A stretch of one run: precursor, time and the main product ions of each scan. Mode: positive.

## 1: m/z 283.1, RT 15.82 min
| m/z | rel. int. |
|---|---|
| 255.1 | 100 |
| 165.0 | 91 |
| 283.2 | 43 |
| 227.1 | 20 |
| 121.0 | 17 |
| 256.2 | 15 |
| 199.1 | 15 |
| 228.4 | 11 |
| 237.2 | 10 |
| 181.1 | 9 |
| 229.1 | 9 |
| 183.2 | 8 |
| 153.1 | 7 |
| 200.1 | 7 |
| 201.0 | 6 |
| 265.0 | 5 |
| 118.8 | 4 |
| 165.9 | 4 |
| 137.1 | 4 |
| 161.0 | 4 |
| 136.4 | 4 |
| 211.0 | 3 |
| 182.4 | 3 |
| 209.2 | 2 |
| 241.1 | 2 |
| 242.3 | 2 |
| 240.4 | 2 |
| 212.3 | 2 |
| 131.2 | 2 |
| 162.0 | 2 |
| 157.3 | 2 |

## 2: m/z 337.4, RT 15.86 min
| m/z | rel. int. |
|---|---|
| 283.1 | 100 |
| 319.2 | 65 |
| 295.2 | 56 |
| 309.3 | 30 |
| 322.2 | 16 |
| 284.2 | 15 |
| 320.3 | 12 |
| 267.2 | 11 |
| 308.1 | 10 |
| 296.2 | 9 |
| 310.3 | 7 |
| 281.2 | 6 |
| 323.3 | 4 |
| 291.3 | 3 |
| 337.3 | 3 |
| 271.1 | 3 |
| 268.2 | 2 |
| 297.2 | 1 |
| 293.3 | 1 |

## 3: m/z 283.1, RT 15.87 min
| m/z | rel. int. |
|---|---|
| 165.0 | 100 |
| 255.2 | 96 |
| 283.2 | 46 |
| 227.1 | 28 |
| 256.2 | 27 |
| 171.1 | 24 |
| 265.2 | 22 |
| 121.0 | 15 |
| 229.1 | 14 |
| 198.9 | 12 |
| 183.0 | 10 |
| 166.0 | 7 |
| 121.9 | 6 |
| 118.9 | 5 |
| 122.8 | 5 |
| 181.0 | 5 |
| 117.1 | 4 |
| 237.1 | 4 |
| 200.1 | 4 |
| 264.6 | 3 |
| 209.2 | 3 |
| 159.1 | 3 |
| 182.1 | 2 |
| 196.9 | 2 |
| 187.2 | 2 |
| 119.9 | 2 |
| 156.9 | 2 |
| 190.0 | 2 |
| 134.9 | 1 |

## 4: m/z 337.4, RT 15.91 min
| m/z | rel. int. |
|---|---|
| 283.1 | 100 |
| 319.2 | 66 |
| 295.2 | 56 |
| 309.2 | 30 |
| 284.1 | 17 |
| 322.2 | 16 |
| 320.3 | 14 |
| 296.3 | 11 |
| 308.2 | 10 |
| 267.2 | 10 |
| 281.1 | 6 |
| 310.3 | 5 |
| 291.2 | 4 |
| 323.2 | 3 |
| 337.3 | 3 |
| 271.1 | 3 |
| 268.2 | 2 |
| 293.4 | 1 |
| 297.2 | 1 |

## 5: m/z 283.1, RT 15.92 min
| m/z | rel. int. |
|---|---|
| 255.2 | 100 |
| 165.0 | 99 |
| 283.2 | 31 |
| 199.2 | 27 |
| 256.3 | 21 |
| 265.1 | 20 |
| 121.0 | 16 |
| 237.1 | 15 |
| 166.0 | 13 |
| 181.0 | 12 |
| 227.2 | 12 |
| 211.5 | 12 |
| 118.9 | 12 |
| 229.2 | 10 |
| 241.2 | 10 |
| 171.0 | 9 |
| 200.0 | 7 |
| 183.0 | 6 |
| 226.3 | 6 |
| 213.2 | 5 |
| 161.6 | 5 |
| 163.0 | 5 |
| 184.1 | 4 |
| 123.0 | 3 |
| 121.8 | 3 |
| 116.9 | 3 |
| 238.4 | 3 |

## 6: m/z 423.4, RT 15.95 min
| m/z | rel. int. |
|---|---|
| 367.3 | 100 |
| 405.3 | 49 |
| 349.3 | 25 |
| 351.3 | 3 |
| 368.3 | 1 |

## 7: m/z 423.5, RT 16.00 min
| m/z | rel. int. |
|---|---|
| 367.3 | 100 |
| 405.3 | 47 |
| 349.3 | 24 |
| 351.3 | 3 |
| 368.4 | 3 |

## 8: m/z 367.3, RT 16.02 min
| m/z | rel. int. |
|---|---|
| 349.3 | 100 |
| 295.1 | 57 |
| 311.2 | 15 |

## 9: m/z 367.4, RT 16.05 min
| m/z | rel. int. |
|---|---|
| 352.2 | 100 |
| 313.2 | 91 |
| 349.2 | 72 |
| 325.2 | 55 |
| 339.2 | 36 |
| 353.3 | 21 |
| 350.2 | 16 |
| 314.3 | 15 |
| 338.3 | 14 |
| 326.3 | 11 |
| 297.2 | 9 |
| 311.3 | 8 |
| 334.2 | 8 |
| 340.3 | 7 |
| 335.3 | 7 |
| 219.1 | 5 |
| 337.3 | 4 |
| 321.3 | 3 |
| 307.2 | 3 |
| 295.2 | 3 |
| 218.2 | 2 |
| 301.3 | 2 |
| 367.4 | 2 |
| 317.1 | 2 |
| 323.3 | 2 |
| 236.0 | 1 |
| 298.2 | 1 |
| 320.2 | 1 |
| 309.3 | 1 |

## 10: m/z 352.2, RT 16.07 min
| m/z | rel. int. |
|---|---|
| 337.3 | 100 |
| 338.3 | 23 |
| 323.2 | 11 |
| 236.2 | 9 |
| 324.3 | 7 |
| 218.1 | 7 |
| 296.3 | 4 |
| 298.2 | 4 |
| 219.1 | 4 |
| 309.3 | 4 |
| 310.2 | 3 |
| 334.3 | 2 |
| 203.2 | 2 |
| 295.3 | 2 |
| 281.2 | 2 |
| 221.1 | 2 |
| 268.3 | 1 |
| 325.3 | 1 |
| 297.1 | 1 |

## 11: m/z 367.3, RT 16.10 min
| m/z | rel. int. |
|---|---|
| 313.2 | 100 |
| 352.2 | 98 |
| 349.2 | 70 |
| 325.2 | 53 |
| 339.2 | 39 |
| 353.3 | 22 |
| 350.3 | 18 |
| 314.2 | 15 |
| 338.3 | 11 |
| 326.3 | 10 |
| 297.2 | 9 |
| 311.2 | 9 |
| 334.2 | 7 |
| 335.3 | 7 |
| 340.4 | 5 |
| 219.1 | 4 |
| 337.3 | 3 |
| 321.2 | 3 |
| 307.3 | 3 |
| 218.1 | 3 |
| 301.2 | 2 |
| 317.2 | 2 |
| 293.0 | 2 |
| 236.2 | 2 |
| 323.2 | 2 |
| 298.2 | 2 |
| 336.4 | 1 |
| 367.4 | 1 |

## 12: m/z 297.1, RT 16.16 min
| m/z | rel. int. |
|---|---|
| 282.1 | 100 |
| 269.2 | 23 |
| 164.9 | 19 |
| 297.2 | 9 |
| 255.2 | 7 |
| 241.1 | 7 |
| 254.1 | 7 |
| 135.0 | 6 |
| 273.2 | 3 |
| 213.2 | 3 |
| 185.0 | 3 |
| 133.0 | 3 |
| 279.2 | 2 |
| 223.1 | 2 |
| 227.2 | 2 |
| 198.1 | 1 |
| 243.3 | 1 |
| 283.1 | 1 |
| 195.1 | 1 |
| 183.0 | 1 |
| 201.2 | 1 |

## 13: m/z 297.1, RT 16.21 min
| m/z | rel. int. |
|---|---|
| 282.1 | 100 |
| 269.2 | 26 |
| 165.0 | 19 |
| 297.3 | 12 |
| 135.0 | 7 |
| 254.1 | 6 |
| 241.2 | 6 |
| 133.0 | 5 |
| 213.1 | 3 |
| 185.2 | 2 |
| 283.3 | 2 |
| 279.2 | 2 |
| 243.2 | 2 |
| 227.2 | 1 |
| 201.0 | 1 |
| 198.0 | 1 |
| 251.2 | 1 |
| 255.2 | 1 |
| 123.0 | 1 |
| 215.4 | 1 |

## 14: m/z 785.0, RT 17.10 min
| m/z | rel. int. |
|---|---|
| 599.7 | 100 |
| 522.5 | 22 |
| 502.5 | 21 |
| 749.3 | 19 |
| 520.5 | 14 |
| 725.1 | 9 |
| 746.6 | 8 |
| 767.6 | 8 |
| 504.6 | 7 |
| 600.4 | 6 |
| 394.6 | 5 |
| 407.2 | 5 |
| 439.5 | 5 |
| 576.1 | 5 |
| 423.5 | 5 |
| 682.6 | 5 |
| 366.4 | 5 |
| 561.7 | 5 |
| 616.5 | 4 |
| 404.3 | 4 |
| 521.3 | 4 |
| 558.0 | 4 |
| 365.4 | 3 |
| 531.3 | 3 |
| 676.0 | 3 |
| 738.3 | 3 |
| 307.1 | 3 |
| 739.4 | 3 |
| 298.3 | 3 |

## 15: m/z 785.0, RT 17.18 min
| m/z | rel. int. |
|---|---|
| 599.9 | 100 |
| 502.6 | 32 |
| 522.6 | 17 |
| 685.5 | 14 |
| 521.0 | 14 |
| 729.7 | 13 |
| 699.8 | 13 |
| 767.7 | 12 |
| 439.5 | 11 |
| 377.3 | 11 |
| 504.5 | 6 |
| 549.0 | 5 |
| 766.7 | 5 |
| 505.7 | 5 |
| 687.0 | 4 |
| 299.5 | 3 |

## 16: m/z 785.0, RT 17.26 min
| m/z | rel. int. |
|---|---|
| 599.8 | 100 |
| 504.8 | 18 |
| 502.5 | 13 |
| 716.7 | 6 |
| 520.7 | 5 |
| 756.2 | 5 |
| 767.7 | 5 |
| 602.0 | 4 |
| 534.6 | 3 |
| 522.7 | 3 |
| 728.5 | 3 |
| 495.7 | 3 |
| 766.9 | 3 |
| 717.7 | 3 |
| 510.4 | 3 |
| 389.6 | 2 |
| 508.8 | 2 |
| 725.0 | 2 |
| 741.7 | 2 |
| 425.2 | 2 |
| 365.5 | 2 |
| 614.1 | 2 |
| 426.5 | 2 |
| 493.6 | 2 |
| 695.8 | 1 |
| 561.6 | 1 |
| 726.6 | 1 |
| 424.3 | 1 |

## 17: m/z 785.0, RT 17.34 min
| m/z | rel. int. |
|---|---|
| 599.8 | 100 |
| 522.6 | 15 |
| 504.6 | 13 |
| 502.5 | 12 |
| 728.2 | 8 |
| 658.6 | 8 |
| 521.0 | 7 |
| 425.7 | 6 |
| 710.6 | 5 |
| 511.7 | 5 |
| 689.4 | 5 |
| 482.5 | 5 |
| 488.7 | 5 |
| 747.2 | 4 |

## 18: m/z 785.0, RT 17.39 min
| m/z | rel. int. |
|---|---|
| 599.9 | 100 |
| 522.6 | 23 |
| 766.6 | 16 |
| 601.7 | 8 |
| 504.5 | 7 |
| 439.5 | 6 |
| 393.6 | 5 |
| 729.7 | 4 |
| 520.3 | 4 |
| 756.5 | 3 |
| 488.1 | 3 |
| 502.6 | 3 |
| 738.5 | 3 |
| 728.2 | 3 |
| 435.6 | 3 |
| 521.0 | 3 |
| 668.8 | 3 |
| 685.6 | 2 |
| 748.8 | 2 |
| 722.8 | 2 |
| 684.5 | 2 |

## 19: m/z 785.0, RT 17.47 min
| m/z | rel. int. |
|---|---|
| 599.8 | 100 |
| 504.6 | 24 |
| 767.6 | 15 |
| 520.3 | 14 |
| 502.6 | 12 |
| 601.9 | 10 |
| 742.1 | 7 |
| 522.3 | 6 |
| 488.9 | 6 |
| 686.8 | 4 |
| 381.5 | 3 |
| 580.8 | 3 |
| 589.6 | 3 |
| 669.8 | 3 |
| 766.8 | 3 |
| 717.2 | 2 |
| 686.0 | 2 |
| 507.5 | 2 |

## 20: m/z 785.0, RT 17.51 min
| m/z | rel. int. |
|---|---|
| 599.9 | 100 |
| 502.6 | 17 |
| 766.9 | 11 |
| 522.7 | 11 |
| 504.6 | 10 |
| 602.0 | 6 |
| 358.0 | 5 |
| 520.6 | 5 |
| 485.4 | 4 |
| 741.0 | 3 |
| 710.7 | 3 |
| 626.2 | 2 |
| 662.8 | 2 |
| 439.6 | 2 |
| 728.8 | 2 |
| 511.7 | 2 |
| 492.8 | 2 |

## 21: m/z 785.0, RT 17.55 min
| m/z | rel. int. |
|---|---|
| 599.8 | 100 |
| 504.6 | 20 |
| 502.7 | 15 |
| 522.5 | 7 |
| 520.7 | 7 |
| 461.7 | 5 |
| 743.2 | 5 |
| 765.9 | 3 |
| 570.7 | 3 |
| 767.9 | 2 |
| 393.8 | 2 |
| 717.1 | 2 |
| 711.6 | 2 |
| 394.4 | 2 |
| 443.6 | 2 |
| 739.2 | 2 |
| 679.9 | 2 |
| 762.5 | 2 |
| 339.5 | 2 |

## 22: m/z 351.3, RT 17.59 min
| m/z | rel. int. |
|---|---|
| 333.2 | 100 |
| 336.3 | 26 |
| 334.3 | 21 |
| 148.9 | 8 |
| 295.2 | 8 |
| 175.0 | 8 |
| 321.1 | 7 |
| 305.3 | 7 |
| 277.3 | 7 |
| 337.3 | 6 |
| 201.1 | 4 |
| 323.2 | 3 |
| 309.3 | 3 |
| 297.1 | 3 |
| 189.1 | 3 |
| 318.3 | 3 |
| 319.2 | 2 |
| 322.2 | 2 |
| 218.1 | 2 |
| 304.2 | 2 |
| 262.2 | 2 |
| 203.1 | 2 |
| 133.9 | 2 |
| 177.1 | 2 |
| 335.2 | 2 |
| 351.3 | 2 |
| 219.2 | 2 |
| 290.4 | 2 |
| 121.0 | 2 |
| 245.3 | 1 |
| 291.2 | 1 |
| 259.3 | 1 |
| 171.0 | 1 |
| 281.2 | 1 |
| 228.1 | 1 |
| 278.2 | 1 |

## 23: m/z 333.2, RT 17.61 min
| m/z | rel. int. |
|---|---|
| 318.3 | 100 |
| 200.0 | 69 |
| 300.2 | 54 |
| 171.1 | 42 |
| 301.2 | 40 |
| 333.3 | 24 |
| 319.2 | 21 |
| 277.3 | 19 |
| 201.1 | 19 |
| 227.1 | 18 |
| 305.3 | 12 |
| 290.1 | 12 |
| 197.0 | 12 |
| 218.1 | 10 |
| 317.6 | 9 |
| 172.2 | 8 |
| 228.2 | 6 |
| 302.2 | 6 |
| 303.4 | 4 |
| 278.2 | 4 |
| 219.3 | 4 |
| 291.4 | 3 |
| 245.2 | 3 |
| 246.1 | 3 |
| 202.1 | 3 |
| 273.3 | 3 |
| 315.2 | 3 |
| 168.8 | 3 |
| 128.0 | 2 |
| 143.0 | 2 |
| 135.0 | 2 |
| 259.3 | 2 |
| 287.4 | 2 |
| 128.7 | 2 |
| 306.4 | 2 |
| 316.1 | 2 |

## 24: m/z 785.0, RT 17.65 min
| m/z | rel. int. |
|---|---|
| 599.9 | 100 |
| 504.4 | 20 |
| 520.6 | 20 |
| 522.5 | 17 |
| 502.6 | 11 |
| 766.8 | 6 |
| 307.3 | 6 |
| 728.5 | 5 |
| 511.8 | 5 |
| 601.8 | 4 |
| 741.8 | 4 |
| 510.0 | 4 |
| 393.6 | 4 |
| 725.4 | 4 |
| 753.8 | 4 |
| 742.8 | 3 |
| 394.7 | 3 |
| 729.7 | 3 |
| 674.8 | 3 |
| 749.0 | 3 |
| 612.8 | 3 |
| 429.4 | 3 |
| 658.9 | 3 |
| 551.9 | 2 |
| 768.1 | 2 |
| 784.7 | 2 |
| 458.4 | 2 |
| 590.0 | 2 |
| 339.1 | 2 |
| 689.8 | 2 |

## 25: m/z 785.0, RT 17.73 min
| m/z | rel. int. |
|---|---|
| 599.8 | 100 |
| 504.6 | 16 |
| 502.6 | 13 |
| 520.8 | 12 |
| 601.7 | 10 |
| 522.8 | 8 |
| 767.5 | 7 |
| 529.6 | 6 |
| 449.3 | 6 |
| 640.8 | 5 |
| 571.4 | 5 |
| 773.3 | 4 |
| 549.7 | 4 |
| 685.2 | 4 |
| 752.5 | 4 |
| 411.5 | 4 |
| 738.6 | 4 |
| 565.3 | 4 |
| 445.3 | 3 |
| 391.6 | 3 |
| 695.4 | 3 |
| 616.5 | 2 |
| 777.0 | 2 |
| 393.4 | 2 |
| 319.5 | 2 |
| 619.5 | 2 |
| 768.1 | 2 |
| 739.5 | 2 |
| 716.3 | 2 |
| 376.5 | 2 |
| 724.9 | 2 |
| 671.4 | 2 |
| 708.2 | 2 |
| 439.5 | 2 |

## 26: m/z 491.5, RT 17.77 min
| m/z | rel. int. |
|---|---|
| 435.4 | 100 |
| 367.3 | 39 |
| 313.2 | 11 |
| 311.2 | 9 |
| 436.4 | 2 |
| 353.3 | 2 |

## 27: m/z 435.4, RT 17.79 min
| m/z | rel. int. |
|---|---|
| 313.3 | 100 |
| 311.1 | 41 |
| 353.2 | 27 |
| 325.1 | 27 |
| 351.3 | 11 |
| 365.3 | 10 |
| 379.3 | 10 |
| 327.2 | 10 |
| 339.2 | 9 |
| 337.3 | 7 |
| 407.4 | 7 |
| 367.3 | 5 |
| 301.1 | 4 |
| 393.4 | 3 |
| 417.4 | 2 |
| 341.3 | 2 |
| 355.3 | 1 |

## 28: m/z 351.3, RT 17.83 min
| m/z | rel. int. |
|---|---|
| 297.1 | 100 |
| 333.2 | 71 |
| 309.2 | 58 |
| 323.2 | 34 |
| 336.2 | 23 |
| 298.2 | 16 |
| 334.2 | 15 |
| 295.2 | 11 |
| 281.1 | 11 |
| 310.3 | 10 |
| 322.2 | 9 |
| 324.2 | 6 |
| 337.4 | 5 |
| 305.3 | 3 |
| 285.3 | 2 |
| 351.3 | 2 |
| 321.3 | 2 |
| 282.2 | 2 |
| 218.2 | 1 |
| 307.3 | 1 |
| 277.3 | 1 |
| 308.2 | 1 |
| 306.2 | 1 |
| 318.1 | 1 |

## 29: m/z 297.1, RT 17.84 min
| m/z | rel. int. |
|---|---|
| 282.1 | 100 |
| 269.1 | 23 |
| 165.0 | 19 |
| 283.2 | 14 |
| 297.2 | 8 |
| 254.2 | 8 |
| 135.0 | 6 |
| 182.9 | 4 |
| 267.3 | 4 |
| 241.1 | 4 |
| 223.2 | 3 |
| 213.2 | 3 |
| 173.2 | 2 |
| 137.1 | 2 |
| 243.2 | 2 |
| 270.2 | 2 |
| 167.0 | 2 |
| 225.1 | 1 |
| 136.0 | 1 |
| 149.1 | 1 |
| 195.1 | 1 |
| 265.8 | 1 |

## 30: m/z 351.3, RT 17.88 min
| m/z | rel. int. |
|---|---|
| 297.2 | 100 |
| 333.2 | 77 |
| 309.2 | 65 |
| 323.3 | 33 |
| 336.2 | 25 |
| 334.3 | 18 |
| 298.2 | 17 |
| 322.1 | 13 |
| 281.2 | 13 |
| 310.2 | 12 |
| 324.3 | 8 |
| 295.3 | 5 |
| 337.2 | 4 |
| 305.3 | 4 |
| 294.6 | 2 |
| 285.1 | 2 |
| 351.4 | 2 |
| 282.3 | 2 |
| 307.2 | 1 |
| 296.2 | 1 |
| 318.3 | 1 |
| 311.2 | 1 |
| 218.1 | 1 |

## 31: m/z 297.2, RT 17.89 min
| m/z | rel. int. |
|---|---|
| 282.2 | 100 |
| 269.2 | 21 |
| 164.9 | 21 |
| 283.1 | 14 |
| 297.2 | 8 |
| 254.2 | 8 |
| 135.0 | 7 |
| 241.2 | 3 |
| 270.2 | 3 |
| 133.0 | 3 |
| 165.9 | 3 |
| 213.2 | 2 |
| 223.2 | 2 |
| 281.2 | 1 |
| 243.1 | 1 |
| 122.9 | 1 |
| 181.1 | 1 |
| 182.6 | 1 |

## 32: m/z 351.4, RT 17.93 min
| m/z | rel. int. |
|---|---|
| 297.1 | 100 |
| 333.2 | 72 |
| 309.2 | 60 |
| 323.2 | 34 |
| 336.3 | 24 |
| 334.3 | 17 |
| 298.3 | 17 |
| 322.2 | 16 |
| 281.1 | 13 |
| 310.2 | 10 |
| 295.3 | 7 |
| 324.3 | 6 |
| 337.3 | 4 |
| 305.3 | 3 |
| 351.3 | 3 |
| 285.2 | 2 |
| 306.4 | 2 |
| 282.3 | 2 |
| 308.2 | 1 |
| 321.3 | 1 |
| 307.3 | 1 |
| 311.2 | 1 |
| 277.3 | 1 |
| 218.2 | 1 |

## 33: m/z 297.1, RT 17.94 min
| m/z | rel. int. |
|---|---|
| 282.2 | 100 |
| 164.9 | 16 |
| 283.2 | 14 |
| 269.3 | 14 |
| 254.2 | 8 |
| 297.2 | 8 |
| 135.1 | 5 |
| 133.0 | 5 |
| 241.1 | 4 |
| 270.2 | 4 |
| 268.7 | 4 |
| 213.3 | 3 |
| 279.2 | 2 |
| 182.1 | 2 |
| 165.9 | 2 |
| 183.0 | 1 |
| 223.2 | 1 |

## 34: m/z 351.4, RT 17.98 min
| m/z | rel. int. |
|---|---|
| 297.1 | 100 |
| 333.2 | 78 |
| 309.2 | 59 |
| 323.3 | 33 |
| 336.2 | 26 |
| 298.2 | 19 |
| 334.3 | 18 |
| 281.2 | 13 |
| 322.3 | 12 |
| 310.2 | 10 |
| 295.2 | 8 |
| 324.3 | 7 |
| 305.2 | 4 |
| 337.3 | 4 |
| 285.2 | 3 |
| 351.4 | 3 |
| 277.2 | 2 |
| 321.3 | 2 |
| 307.3 | 1 |
| 306.3 | 1 |
| 311.3 | 1 |
| 282.2 | 1 |
| 293.3 | 1 |
| 318.2 | 1 |
| 236.2 | 1 |
| 218.1 | 1 |

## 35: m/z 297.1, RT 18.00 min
| m/z | rel. int. |
|---|---|
| 282.2 | 100 |
| 283.2 | 24 |
| 269.1 | 24 |
| 165.0 | 14 |
| 297.2 | 12 |
| 134.9 | 9 |
| 254.2 | 8 |
| 255.1 | 5 |
| 270.2 | 5 |
| 241.3 | 3 |
| 133.0 | 3 |
| 201.1 | 2 |
| 210.1 | 2 |
| 105.1 | 2 |
| 123.0 | 2 |
| 223.1 | 2 |
| 266.2 | 2 |
| 227.1 | 2 |
| 279.2 | 1 |
| 213.0 | 1 |
| 242.1 | 1 |
| 181.2 | 1 |
| 226.2 | 1 |

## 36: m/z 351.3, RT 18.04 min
| m/z | rel. int. |
|---|---|
| 297.1 | 100 |
| 333.2 | 78 |
| 309.2 | 53 |
| 323.3 | 35 |
| 336.2 | 27 |
| 334.3 | 20 |
| 298.2 | 15 |
| 310.3 | 13 |
| 322.3 | 12 |
| 281.2 | 12 |
| 295.2 | 9 |
| 324.3 | 7 |
| 337.3 | 5 |
| 305.3 | 4 |
| 351.3 | 3 |
| 285.2 | 3 |
| 218.1 | 2 |
| 308.3 | 2 |
| 282.3 | 1 |
| 311.3 | 1 |
| 306.3 | 1 |
| 321.4 | 1 |

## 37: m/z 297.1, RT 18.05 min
| m/z | rel. int. |
|---|---|
| 282.1 | 100 |
| 269.2 | 23 |
| 283.1 | 17 |
| 165.0 | 15 |
| 297.2 | 11 |
| 254.2 | 10 |
| 270.2 | 7 |
| 241.1 | 5 |
| 198.2 | 4 |
| 280.8 | 3 |
| 134.9 | 3 |
| 213.2 | 3 |
| 279.3 | 3 |
| 185.2 | 3 |
| 182.9 | 2 |
| 136.9 | 2 |
| 201.1 | 2 |
| 133.0 | 2 |
| 243.0 | 2 |
| 195.1 | 1 |
| 166.0 | 1 |

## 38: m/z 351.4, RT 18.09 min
| m/z | rel. int. |
|---|---|
| 297.1 | 100 |
| 333.3 | 75 |
| 309.2 | 64 |
| 323.2 | 35 |
| 336.2 | 24 |
| 334.2 | 16 |
| 298.2 | 16 |
| 295.2 | 15 |
| 310.2 | 14 |
| 281.2 | 14 |
| 322.2 | 10 |
| 324.2 | 8 |
| 337.3 | 7 |
| 282.2 | 3 |
| 351.2 | 3 |
| 305.2 | 3 |
| 285.2 | 2 |
| 307.3 | 2 |
| 311.2 | 1 |
| 293.2 | 1 |
| 321.2 | 1 |
| 189.1 | 1 |

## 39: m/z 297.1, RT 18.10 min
| m/z | rel. int. |
|---|---|
| 282.1 | 100 |
| 269.2 | 18 |
| 165.0 | 17 |
| 283.2 | 16 |
| 254.2 | 8 |
| 241.1 | 7 |
| 297.2 | 6 |
| 270.1 | 5 |
| 201.2 | 5 |
| 166.0 | 5 |
| 185.2 | 4 |
| 134.9 | 3 |
| 226.2 | 3 |
| 222.9 | 2 |
| 215.2 | 2 |
| 265.1 | 2 |
| 199.1 | 2 |
| 181.1 | 2 |
| 255.0 | 1 |
| 213.2 | 1 |
| 132.9 | 1 |
| 207.1 | 1 |
| 280.1 | 1 |
| 243.0 | 1 |
| 281.1 | 1 |
| 253.2 | 1 |
| 279.3 | 1 |

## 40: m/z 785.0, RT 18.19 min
| m/z | rel. int. |
|---|---|
| 599.9 | 100 |
| 502.7 | 42 |
| 728.7 | 42 |
| 520.7 | 32 |
| 522.5 | 31 |
| 602.1 | 21 |
| 504.5 | 19 |
| 529.4 | 19 |
| 767.1 | 16 |
| 767.9 | 15 |
| 440.6 | 14 |
| 741.4 | 13 |
| 558.5 | 13 |
| 426.4 | 12 |
| 393.2 | 12 |
| 439.6 | 12 |
| 413.5 | 11 |
| 394.7 | 11 |
| 524.8 | 9 |
| 725.2 | 8 |
| 657.5 | 8 |
| 445.4 | 8 |
| 407.7 | 7 |
| 536.7 | 7 |
| 742.6 | 7 |
| 597.0 | 7 |
| 597.6 | 6 |
| 695.8 | 6 |
| 581.2 | 5 |

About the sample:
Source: Cudrania tricuspidata
Mass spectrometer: LCQ Fleet
Preparation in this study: Fruit extract; LC-MS/MS on LCQ Fleet ion trap, 25 min run, mass range 50-1500.
Method: LCQ Fleet ion trap, MS/MS, 25 min, m/z 50-1500
Material: fruit extract
Title: Cudrania fruits extract
Keywords: Cudrania
Repository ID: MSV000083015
